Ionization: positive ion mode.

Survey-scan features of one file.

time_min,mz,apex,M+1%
2.65,139.989,6.3e0,-
2.66,422.163,6.1e0,-
2.66,165.057,1.5e1,-
2.66,159.968,6.1e0,-
2.67,101.048,3.0e0,-
2.68,172.001,6.1e0,-
2.71,110.016,8.1e0,-
2.72,404.157,2.5e1,-
2.72,130.006,3.0e0,-
2.72,194.128,2.0e0,-
2.74,112.954,6.1e0,-
2.75,281.160,1.2e1,-
2.76,158.008,1.6e1,-
2.76,403.228,2.0e0,-
2.77,195.912,2.7e0,-
2.77,236.948,5.1e0,-
2.77,184.976,3.0e0,-
2.78,115.967,1.2e1,-
2.78,102.097,7.1e0,-
2.78,112.080,6.9e0,-
2.78,126.963,4.1e0,-
2.79,102.018,7.1e0,-
2.81,141.960,3.6e1,-
2.82,504.238,3.0e0,-
2.82,193.920,3.0e0,-
2.83,129.043,5.1e0,-
2.85,112.019,8.2e0,-
2.85,414.024,4.1e0,-
2.85,106.998,2.0e0,-
2.86,186.960,2.2e1,-
2.87,112.974,5.1e0,-
2.87,137.059,4.0e0,-
2.88,130.016,4.1e0,-
2.88,208.949,4.1e0,-
2.88,157.037,3.0e0,-
2.89,111.970,5.1e0,-
2.89,375.218,3.0e0,-
2.90,159.970,7.6e0,-
2.90,169.981,6.8e0,-
2.90,120.086,3.0e0,-
2.91,128.955,3.7e1,-
2.91,185.172,5.1e0,-
2.92,157.093,3.0e0,-
2.93,135.105,2.0e1,-
2.93,156.969,6.1e0,-
2.94,319.146,3.4e1,-
2.94,185.986,5.1e0,-
2.95,111.030,1.5e1,-
2.98,141.965,3.5e1,-
2.98,158.008,1.5e1,-
3.00,155.000,1.0e1,-
3.00,100.514,9.1e0,-
3.00,112.957,9.1e0,-
3.00,189.124,2.0e0,-
3.01,156.964,5.1e0,-
3.02,186.964,2.9e1,-
3.04,129.953,2.0e0,-
3.05,102.021,6.1e0,-
3.05,185.991,2.0e0,-
3.06,112.019,8.2e0,-
3.07,290.173,3.0e0,-
3.08,143.044,3.0e0,-
3.09,100.512,1.2e1,-
3.09,348.041,2.0e0,-
3.10,154.989,1.1e1,-
3.10,117.964,6.1e0,-
3.10,295.170,8.1e0,-
3.11,229.161,2.6e1,-
3.12,186.957,2.7e1,-
3.14,111.981,9.1e0,-
3.14,112.016,6.2e0,-
3.15,141.963,3.5e1,-
3.15,126.960,5.1e0,-
3.15,158.005,2.3e1,-
3.15,156.968,7.9e0,-
3.16,116.075,5.1e0,-
3.17,127.968,2.0e0,-
3.18,111.022,2.9e1,-
3.18,186.963,2.6e1,-
3.19,146.064,1.7e1,-
3.19,102.017,1.1e1,-
3.19,143.965,6.1e0,-
3.20,171.996,7.1e0,-
3.20,130.968,3.6e1,-
3.20,130.069,1.3e1,-
3.21,130.007,7.1e0,-
3.23,140.964,4.1e0,-
3.24,112.020,9.0e0,-
3.24,143.961,6.6e0,-
3.24,621.162,3.0e0,-
3.27,111.022,1.8e1,-
3.27,111.525,6.0e0,-
3.28,145.937,1.6e1,-
3.31,110.020,1.0e1,-
3.31,157.037,3.6e0,-
3.32,100.511,7.1e0,-
3.32,169.053,6.1e0,-
3.33,149.953,4.2e0,-
3.34,145.931,1.2e1,-
3.34,266.156,4.1e0,-
3.35,117.945,4.7e0,-
3.35,213.077,2.0e0,-
3.37,141.961,3.4e1,-
3.37,115.969,7.1e0,-
3.37,405.216,5.1e0,-
3.37,120.027,2.0e0,-
3.38,186.964,2.8e1,-
3.39,159.964,5.1e0,-
3.41,111.984,1.1e1,-
3.42,112.022,6.1e0,-
3.42,144.969,2.0e0,-
3.42,111.023,2.4e1,-
3.42,117.940,1.5e1,-
3.42,143.962,9.1e0,-
3.42,127.033,2.0e0,-
3.42,659.311,2.0e0,-
3.43,158.004,1.8e1,-
3.43,171.997,6.3e0,-
3.44,186.958,2.4e1,-
3.46,157.087,3.0e0,-
3.48,112.018,9.2e0,-
3.49,583.173,1.4e1,-
3.49,102.098,7.1e0,-
3.49,169.979,6.1e0,-
3.53,130.968,3.5e1,-
3.53,100.012,3.0e0,-
3.53,131.977,4.5e0,-
3.53,116.069,4.1e0,-
3.55,334.048,3.8e1,-
3.55,127.076,1.7e1,-
3.55,457.109,1.0e1,-
3.55,110.023,9.4e0,-
3.56,186.957,2.7e1,-
3.56,111.022,2.3e1,-
3.56,347.138,1.5e1,-
3.57,159.968,9.6e0,-
3.57,143.960,5.1e0,-
3.57,564.991,2.0e0,-
3.58,130.012,7.1e0,-
3.58,147.052,5.1e0,-
3.60,635.069,2.1e1,-
3.60,600.111,7.1e0,-
3.61,436.189,3.5e1,-
3.61,338.559,1.8e1,-
3.61,481.115,5.5e0,-
3.61,140.958,3.0e0,-
3.62,100.509,7.1e0,-
3.63,137.969,2.0e0,-
3.64,111.520,3.0e0,-
3.65,115.965,7.1e0,-
3.65,126.964,3.0e0,-
3.66,114.972,1.1e1,-
3.66,112.019,9.0e0,-
3.67,115.969,1.0e1,-
3.67,727.220,9.1e0,-
3.68,191.150,1.4e1,-
3.70,111.987,1.4e1,-
3.70,145.932,8.1e0,-
3.70,616.274,7.1e0,-
3.70,156.968,1.0e1,-
3.71,586.256,2.0e0,-
3.72,406.173,1.8e1,-
3.72,159.965,7.1e0,-
3.72,102.089,5.1e0,-
3.73,147.045,4.1e0,-
3.75,420.263,1.1e1,-
3.76,186.959,3.2e1,-
3.77,102.094,4.1e0,-
3.78,744.204,8.1e0,-
3.78,318.202,7.1e0,-
3.79,406.170,3.5e1,-
3.80,607.614,1.8e1,-
3.80,423.185,1.4e1,-
3.80,156.971,6.9e0,-
3.81,318.032,1.3e1,-
3.82,158.008,1.5e1,-
3.82,682.090,1.0e1,-
3.82,102.012,6.1e0,-
3.84,128.953,2.7e1,-
3.84,169.981,1.1e1,-
3.85,1162.330,2.2e1,-
3.86,608.113,3.6e1,50
3.86,1214.232,2.8e1,107
3.86,1163.298,1.2e1,-
3.86,582.732,2.2e1,-
3.86,422.161,1.3e1,-
3.87,588.136,1.5e1,-
3.87,599.620,1.4e1,-
3.88,587.153,3.3e1,-
3.88,112.958,6.1e0,-
3.88,159.959,5.1e0,-
3.90,330.559,1.1e1,-
3.90,145.936,8.1e0,-
3.91,110.019,1.4e1,-
3.93,546.043,1.0e1,-
3.96,171.991,6.1e0,-
3.97,158.005,1.6e1,-
3.97,186.961,3.1e1,-
3.97,552.313,8.1e0,-
3.97,143.970,7.1e0,-
